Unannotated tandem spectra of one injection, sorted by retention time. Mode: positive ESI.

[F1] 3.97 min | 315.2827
msms = [(105.0330,12),(106.0331,6),(115.0531,6),(126.0588,7),(139.0402,5),(149.0582,17),(150.0659,5),(151.0627,5),(175.1001,5),(204.0943,6),(212.2002,100),(213.2023,19),(259.1346,7),(261.1833,4),(285.1155,6),(306.1525,5),(313.1635,7)]

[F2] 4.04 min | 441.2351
msms = [(102.0686,70),(118.0732,73),(121.0623,80),(123.0479,83),(127.0743,73),(145.1008,70),(146.0948,100),(150.1160,63),(175.1343,63),(211.1095,67),(226.1886,70),(247.1656,63),(254.0868,67),(256.1031,80),(281.1213,77),(293.1340,70),(295.2209,63),(304.1348,67),(309.1656,70),(327.0820,70),(352.0863,80),(367.1743,67),(369.1528,57),(382.2133,67),(438.2913,63),(439.1807,100),(439.2233,43),(439.2626,50)]

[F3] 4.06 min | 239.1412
msms = [(92.0550,5),(105.0331,68),(106.0383,6),(117.0879,6),(121.0973,5),(123.0391,5),(133.0599,6),(141.0541,6),(145.0705,5),(163.0753,100),(164.0778,21),(166.0491,6),(191.1473,5),(193.1232,5),(197.0358,5),(211.1556,5),(217.1489,6),(219.0928,5),(237.1044,5)]

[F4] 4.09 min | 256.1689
msms = [(99.0813,2),(105.0343,17),(106.0358,6),(107.0366,2),(117.0908,15),(118.0947,2),(119.0820,2),(123.0435,5),(124.0490,2),(135.1019,2),(139.1129,2),(145.0681,2),(149.0607,2),(160.9951,2),(162.9256,2),(163.0757,100),(164.0798,11),(165.0847,3),(197.0108,2),(201.0947,2),(209.0663,2),(215.0214,2),(219.2076,2),(220.2142,2),(239.1270,10),(240.1350,3)]

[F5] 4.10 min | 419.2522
msms = [(93.0688,8),(95.0878,7),(105.0304,7),(106.0332,6),(107.0860,7),(111.0810,15),(125.0898,7),(131.0495,7),(131.0859,12),(133.0961,6),(135.0765,7),(157.0869,8),(213.1126,33),(214.1202,12),(217.1081,7),(217.1448,12),(227.1271,43),(229.1359,7),(231.1224,28),(241.1762,7),(245.1387,31),(261.1108,16),(272.1537,8),(314.9959,7),(316.1473,7),(343.2159,7),(363.2610,17),(369.2285,7),(383.2038,26),(387.2401,22),(401.2186,100),(402.2234,24),(414.1999,8),(417.1346,7),(417.1881,8),(417.2234,10)]

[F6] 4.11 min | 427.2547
msms = [(117.0923,68),(139.0731,100),(143.1065,65),(153.0903,59),(158.1047,65),(161.1355,79),(167.1475,59),(181.0803,62),(199.0952,62),(203.1355,56),(240.0413,62),(245.1382,59),(251.0662,62),(261.1090,41),(276.1269,65),(284.0826,59),(295.1849,50),(332.7516,85),(343.2342,71),(365.1960,50),(370.2055,59),(373.2427,50),(377.2662,47),(386.1258,68),(388.0307,62),(389.2889,71),(391.1740,59),(393.2462,71),(395.2307,97),(396.2770,56),(410.2682,56),(412.1671,56),(424.2581,59),(425.2053,41)]

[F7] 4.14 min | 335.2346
msms = [(105.0302,49),(107.9806,51),(116.9609,51),(121.1038,49),(147.1154,54),(150.0649,100),(157.0488,51),(163.0778,49),(285.1790,51),(299.2000,97),(313.6806,82),(315.2036,51),(333.1694,36),(333.2136,41)]

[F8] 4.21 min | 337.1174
msms = [(119.0734,67),(129.0113,61),(161.0557,61),(273.0695,76),(296.0824,58),(309.2040,70),(335.2123,100)]

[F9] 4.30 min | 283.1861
msms = [(103.0530,5),(103.0713,5),(105.0696,5),(107.0489,100),(108.0516,12),(121.0699,5),(127.0719,5),(133.0671,13),(135.1197,5),(141.0894,6),(147.0790,21),(149.1334,5),(151.1138,6),(153.1270,4),(156.0786,5),(159.1235,5),(161.0984,5),(167.1447,5),(177.1606,5),(189.1290,22),(190.1281,8),(219.1397,6),(221.0598,5),(221.1528,5),(222.1522,5),(234.1632,6),(266.9990,5)]

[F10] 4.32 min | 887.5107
msms = [(93.0687,10),(97.0657,7),(105.0677,11),(110.0725,11),(112.0890,8),(141.0969,7),(145.0657,7),(189.0885,7),(189.1268,11),(197.1725,9),(207.0617,8),(215.1030,7),(222.1047,7),(227.0560,8),(228.1272,7),(242.1433,11),(256.1826,7),(259.1601,7),(262.1324,7),(281.1411,7),(288.1346,8),(291.0917,7),(330.1706,7),(371.2057,7),(418.2353,7),(446.7522,7),(450.2624,7),(455.2258,100),(456.2310,20),(457.2255,10),(458.2408,10),(501.2383,7),(590.3187,8),(711.9106,7),(733.3791,7),(876.5281,8)]

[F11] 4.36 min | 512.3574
msms = [(105.0719,7),(110.9741,7),(137.0589,8),(183.0667,17),(185.0153,8),(201.0807,11),(205.0753,8),(219.0873,26),(220.0887,11),(237.1021,21),(241.1111,7),(245.1411,7),(255.1144,12),(259.0929,7),(269.1834,7),(270.9772,7),(282.1587,8),(295.2116,8),(323.1814,7),(327.1875,9),(345.1960,31),(346.1277,8),(346.1970,8),(347.2049,11),(363.2032,100),(364.2076,30),(365.2088,11),(367.1943,16),(381.2138,20),(385.1911,9),(434.2964,7),(462.9190,9),(471.2849,7),(489.3096,31),(490.3217,11),(510.3379,8)]

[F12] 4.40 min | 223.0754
msms = [(105.0385,28),(118.9953,42),(139.1082,19),(151.0246,17),(157.0539,19),(164.9865,20),(165.0438,21),(166.9316,21),(166.9599,20),(180.1770,19),(191.0034,53),(191.9949,19),(193.9835,24),(194.9872,21),(196.9753,40),(207.0326,100),(208.0329,16),(209.0146,18),(214.0139,22),(217.0728,24)]

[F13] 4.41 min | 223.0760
msms = [(100.9328,21),(105.0323,18),(137.9615,21),(147.1179,23),(151.0235,19),(160.9547,23),(165.0898,18),(169.0343,17),(175.9799,19),(176.9862,20),(179.1377,20),(187.1144,18),(191.0004,21),(196.9713,18),(201.0778,17),(202.0996,23),(203.0816,18),(207.0315,100),(208.0364,21),(209.0123,67),(210.0045,17),(210.9971,15),(214.9874,18),(218.0523,18)]

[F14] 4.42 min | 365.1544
msms = [(111.1166,46),(151.1115,42),(153.0607,50),(175.0764,44),(194.1108,40),(225.0806,40),(265.1475,46),(295.1116,42),(297.1918,44),(310.1660,40),(327.1785,42),(329.1996,40),(345.1944,44),(347.2199,40),(362.1967,40),(362.3329,40),(363.2099,100)]

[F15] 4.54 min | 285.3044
msms = [(117.0921,25),(121.0994,13),(123.0235,13),(125.0629,12),(125.0940,13),(139.0752,12),(139.1152,16),(149.1309,12),(153.0261,11),(177.1696,14),(183.1674,11),(198.9631,11),(201.1819,26),(203.1849,14),(207.0759,14),(219.1750,11),(224.1001,17),(240.2343,100),(241.2376,37),(243.0722,14),(244.2328,11),(261.2437,12),(265.1016,11),(265.1408,11),(267.0802,14),(267.1225,11),(268.2690,13)]

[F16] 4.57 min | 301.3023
msms = [(107.0500,7),(147.1140,6),(203.0502,6),(209.1150,7),(223.1101,6),(233.1512,6),(237.2430,6),(240.2329,100),(241.2335,24),(242.2267,6),(249.1008,6),(258.2486,6),(260.1306,8),(263.1680,6),(266.2491,11),(283.0911,6),(283.1714,13)]

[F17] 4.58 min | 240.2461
msms = [(105.0339,31),(110.1045,25),(119.9558,35),(151.1115,31),(163.0757,100),(164.0823,28),(165.1639,27),(166.0260,33),(167.0703,29),(173.0148,25),(181.0828,32),(183.0620,27),(184.1780,29),(199.1709,27),(209.1353,27),(231.0463,25),(238.1211,25)]

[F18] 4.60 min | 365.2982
msms = [(105.0283,10),(109.1013,10),(110.0719,19),(123.0426,13),(126.0521,62),(129.0610,10),(133.1035,12),(135.0788,11),(151.1140,14),(156.0813,10),(191.1446,10),(193.0542,11),(202.1223,11),(232.0659,10),(236.1360,11),(240.2378,18),(241.2378,12),(242.2394,10),(243.0988,11),(251.0424,10),(262.2144,100),(263.2182,20),(264.2289,11),(279.7861,12),(287.9761,12),(303.1509,12),(307.2715,78),(308.2795,13),(318.2528,14),(321.2828,14),(325.1146,12),(329.1167,11),(334.6801,12),(337.3697,11),(338.6966,12),(346.2500,11)]

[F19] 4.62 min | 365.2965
msms = [(110.0711,74),(119.0928,70),(123.0788,70),(197.1194,70),(229.0741,70),(246.1195,74),(250.0778,70),(262.2160,81),(279.2442,100),(307.2686,93),(308.2968,59),(335.6845,70),(363.2175,78)]

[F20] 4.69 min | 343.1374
msms = [(105.0344,53),(132.0596,25),(134.0962,21),(135.0428,33),(151.1139,27),(163.0766,100),(164.0837,23),(168.0431,22),(178.9977,21),(185.0667,23),(185.1235,27),(206.1273,21),(213.1231,25),(215.0738,20),(215.1438,21),(226.2154,20),(239.0702,20),(240.2321,100),(256.0760,21),(259.9385,20),(267.0742,20),(268.0333,34),(268.0756,21),(276.0903,20),(283.0913,25),(284.0646,20),(285.0764,25),(286.0809,21),(287.0927,20),(289.1768,21),(294.0571,28),(303.0850,21),(309.0741,20),(313.0746,20),(327.0812,21),(341.1919,21)]

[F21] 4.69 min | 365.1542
msms = [(119.0863,70),(131.0858,100),(163.1286,74),(163.1540,81),(174.0965,81),(264.0770,70),(350.2346,81),(352.1981,78),(363.2483,56)]

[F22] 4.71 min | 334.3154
msms = [(116.0661,19),(147.0816,23),(149.0591,100),(159.0684,19),(161.0959,17),(163.0803,19),(164.8726,21),(195.0703,19),(220.1799,21),(223.0954,17),(228.2052,20),(233.2242,20),(240.2413,18),(250.2570,19),(253.9250,18),(257.1731,17),(276.9928,20),(279.1973,17),(286.0661,22),(295.1114,17),(298.2760,27),(316.2846,38),(317.2948,19)]

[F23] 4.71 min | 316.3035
msms = [(105.0336,14),(105.0669,5),(106.0413,5),(106.0653,5),(123.0809,6),(125.0941,9),(132.0809,5),(136.0734,5),(149.0590,21),(168.0869,6),(171.0070,6),(178.1014,6),(193.0154,5),(197.1908,6),(214.2179,8),(214.9163,5),(215.2076,5),(223.1340,6),(230.0621,7),(237.2186,9),(242.0969,5),(250.2511,21),(251.2563,12),(261.1868,5),(263.2332,5),(263.2570,9),(268.2598,8),(270.1073,5),(274.0504,5),(279.1991,6),(280.2645,100),(281.2656,37),(282.2701,13),(298.2791,14),(300.2809,5),(314.2091,5)]

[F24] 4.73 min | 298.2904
msms = [(106.0617,8),(114.9720,9),(115.0509,7),(119.1015,7),(121.0863,8),(125.1052,9),(137.0975,7),(139.1128,8),(141.1651,8),(145.1258,9),(151.1481,7),(161.1338,8),(175.1447,8),(187.1470,8),(201.0044,7),(201.9243,7),(206.1386,9),(215.1379,9),(231.0643,8),(233.2181,11),(239.1701,7),(250.2530,12),(253.9630,10),(257.2469,36),(258.2431,10),(258.2679,10),(262.2501,11),(274.0722,7),(275.2624,8),(276.2588,14),(278.1289,9),(279.2202,7),(280.2626,100),(281.2618,28),(282.2656,10),(292.0728,8)]

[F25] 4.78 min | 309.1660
msms = [(107.0501,32),(115.0509,53),(118.0558,26),(120.0864,27),(123.0435,28),(128.0578,40),(131.0488,29),(131.0853,36),(133.0642,51),(137.0600,50),(147.0817,44),(147.1179,27),(157.0703,40),(161.0588,58),(162.0671,87),(163.0714,56),(163.1490,32),(165.0677,35),(171.0773,31),(181.1176,31),(185.0958,60),(187.0763,26),(193.1221,41),(197.0916,28),(202.1109,26),(209.0491,31),(213.0928,26),(215.1010,32),(221.0600,26),(229.0853,46),(235.0739,80),(249.1272,100),(255.1020,47),(277.1208,31),(278.1257,37),(307.1855,53)]

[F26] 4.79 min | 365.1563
msms = [(95.0819,45),(97.0265,60),(105.0670,100),(137.0965,48),(165.0795,48),(166.9804,45),(296.0891,57),(309.1514,55),(324.0829,52),(348.3247,45),(363.2067,31)]

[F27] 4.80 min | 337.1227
msms = [(96.0907,57),(117.0707,49),(145.0992,47),(181.1176,45),(197.1167,45),(215.0505,43),(240.2352,53),(255.0859,40),(275.2029,38),(293.2020,43),(312.0175,40),(322.1352,53),(334.8946,53),(335.1724,81),(335.2204,100)]

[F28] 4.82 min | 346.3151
msms = [(95.0850,3),(105.0322,3),(163.0734,2),(164.0780,4),(185.1343,4),(187.0735,3),(189.1063,3),(200.0106,3),(223.0063,4),(226.8527,3),(227.1997,100),(228.2025,12),(236.2030,3),(241.2376,4),(250.0085,4),(250.1720,5),(261.0872,3),(265.0956,4),(276.0374,3),(292.2256,5),(310.3138,4),(316.9817,3),(326.2517,3),(327.2328,3),(328.3199,4),(329.0299,3),(344.2180,3)]

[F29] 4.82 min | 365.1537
msms = [(130.9833,84),(187.1143,80),(243.1008,80),(283.0979,80),(326.6863,100),(333.1104,88),(349.0894,92),(349.1934,84),(351.9965,76),(363.2178,100)]

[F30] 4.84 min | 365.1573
msms = [(98.9788,66),(99.0520,69),(110.0710,90),(129.9636,69),(202.0938,66),(209.1495,66),(223.0388,90),(250.1499,76),(291.1932,69),(291.9537,69),(292.1915,66),(303.1539,76),(320.2731,52),(321.2897,79),(335.1053,100),(363.2081,62)]

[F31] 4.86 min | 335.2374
msms = [(131.0857,65),(189.1103,71),(203.1069,61),(205.1976,71),(207.8519,65),(209.1869,81),(220.8736,71),(298.2172,68),(314.1421,65),(316.2796,100),(317.2967,61),(333.2022,61)]

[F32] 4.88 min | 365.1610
msms = [(110.0708,88),(113.1016,76),(149.0630,88),(151.0925,100),(156.0759,68),(157.0787,76),(203.0248,84),(216.0896,76),(216.9380,92),(217.0932,80),(287.1634,96),(320.2857,92),(331.0923,100),(342.1923,80),(346.2090,80),(346.2867,88),(348.1353,92),(348.2602,68),(363.1923,96),(363.2358,60)]

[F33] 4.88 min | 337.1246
msms = [(123.0787,51),(127.0854,53),(153.0213,47),(177.1236,60),(201.0748,44),(235.1317,53),(303.2337,84),(334.2944,81),(335.2211,100)]

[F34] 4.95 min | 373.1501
msms = [(116.0769,59),(118.0494,59),(127.0407,62),(127.9499,59),(143.1088,51),(165.0132,51),(183.0273,100),(183.1027,57),(191.1034,54),(193.0100,62),(201.0592,65),(210.9651,54),(211.0286,54),(212.0262,59),(215.0768,65),(227.0715,84),(229.0531,54),(257.1095,59),(282.0254,57),(283.0689,54),(285.0425,92),(287.0423,54),(298.0837,51),(299.0586,54),(300.0644,70),(308.3201,68),(312.1160,76),(331.0926,51),(335.1749,57),(337.1899,70),(338.2650,51),(339.2530,73),(343.0773,84),(348.8705,59),(358.1085,70),(371.1740,57)]

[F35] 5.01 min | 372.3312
msms = [(121.1029,3),(129.1015,3),(147.0383,3),(149.0606,4),(201.1594,3),(215.1087,3),(217.1371,3),(221.1131,3),(245.9261,3),(253.0987,6),(253.2159,100),(254.2193,25),(263.0053,4),(266.2460,4),(267.0544,4),(277.2179,4),(298.1589,3),(320.8161,3),(331.0562,7),(333.1065,2),(337.1942,4),(339.2671,3),(351.1039,3),(353.2734,5),(356.2271,2),(357.2779,4),(370.3446,3)]

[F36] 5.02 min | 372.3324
msms = [(93.0687,9),(99.0422,6),(101.0507,5),(105.0343,6),(111.1165,6),(117.0040,5),(121.0995,5),(146.1140,5),(147.0648,5),(171.0980,5),(171.1162,9),(185.9739,6),(241.1358,6),(242.2021,5),(253.2160,100),(254.2192,15),(255.0668,5),(255.2254,6),(263.2343,5),(272.1928,5),(309.9594,6),(324.1902,5),(329.1816,5),(330.1055,5),(339.2638,5),(347.1753,5),(353.0941,6),(353.2211,5),(354.4290,5),(357.2742,7),(370.3033,4)]

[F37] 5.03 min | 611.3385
msms = [(103.0551,85),(108.0799,74),(125.0976,81),(144.0903,70),(159.0810,85),(161.1313,74),(207.1075,74),(211.0861,81),(213.0724,85),(220.0531,85),(227.1410,67),(229.0850,78),(229.1342,74),(237.1176,81),(281.1711,85),(282.2860,81),(296.1643,89),(305.8463,96),(319.2157,74),(331.2046,100),(335.1092,70),(349.7695,70),(351.1578,70),(356.1191,78),(367.1855,85),(384.2096,70),(422.2416,70),(423.1981,85),(506.3432,78),(509.0400,70),(541.3584,78),(561.3663,70),(577.3913,70),(609.3008,70),(609.3650,74),(609.3986,67)]

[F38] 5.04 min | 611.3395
msms = [(102.0686,79),(149.0996,75),(149.9845,93),(177.1026,82),(181.1311,75),(185.0749,82),(205.1352,68),(211.0936,71),(225.1134,93),(229.0965,75),(231.0917,71),(234.1696,82),(279.0251,79),(316.9997,82),(369.1465,71),(387.2399,79),(399.2447,75),(400.2305,75),(402.1698,71),(412.1790,68),(423.2066,68),(437.1997,64),(440.1334,75),(451.1884,71),(457.2901,75),(460.2198,71),(549.9271,68),(557.3417,71),(567.3697,100),(579.3951,79),(589.9519,71),(608.3026,96),(608.4331,57),(609.3027,57),(609.3370,93),(609.4702,68)]

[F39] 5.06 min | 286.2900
msms = [(95.0849,4),(99.0541,4),(103.0571,4),(108.0799,5),(122.0948,4),(129.0903,4),(129.9546,4),(136.1229,6),(143.1064,5),(158.1246,4),(163.1515,5),(168.9593,4),(170.1501,5),(201.1834,3),(215.1937,4),(220.0974,5),(226.2094,4),(238.2494,13),(239.2549,8),(242.9019,4),(248.1229,5),(249.1794,5),(250.2551,6),(262.0583,4),(268.2627,100),(269.2674,34),(270.2689,8),(271.1966,4)]

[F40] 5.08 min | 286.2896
msms = [(95.0877,8),(108.0922,9),(111.1123,7),(116.1046,7),(121.0677,6),(121.0991,9),(122.1035,6),(124.1264,7),(139.1122,6),(141.0942,7),(153.0901,7),(153.1295,7),(161.1287,7),(174.1594,7),(202.1277,6),(225.1453,7),(238.2530,31),(240.2320,6),(250.2554,5),(251.2019,6),(254.1848,6),(268.2621,100),(269.2648,18),(270.2666,7),(284.2933,6)]

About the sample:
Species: Homo sapiens
Mass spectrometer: maXis
Study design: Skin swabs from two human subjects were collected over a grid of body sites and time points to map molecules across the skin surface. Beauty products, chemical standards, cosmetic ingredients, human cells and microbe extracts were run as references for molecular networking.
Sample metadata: material: skin swab
Study: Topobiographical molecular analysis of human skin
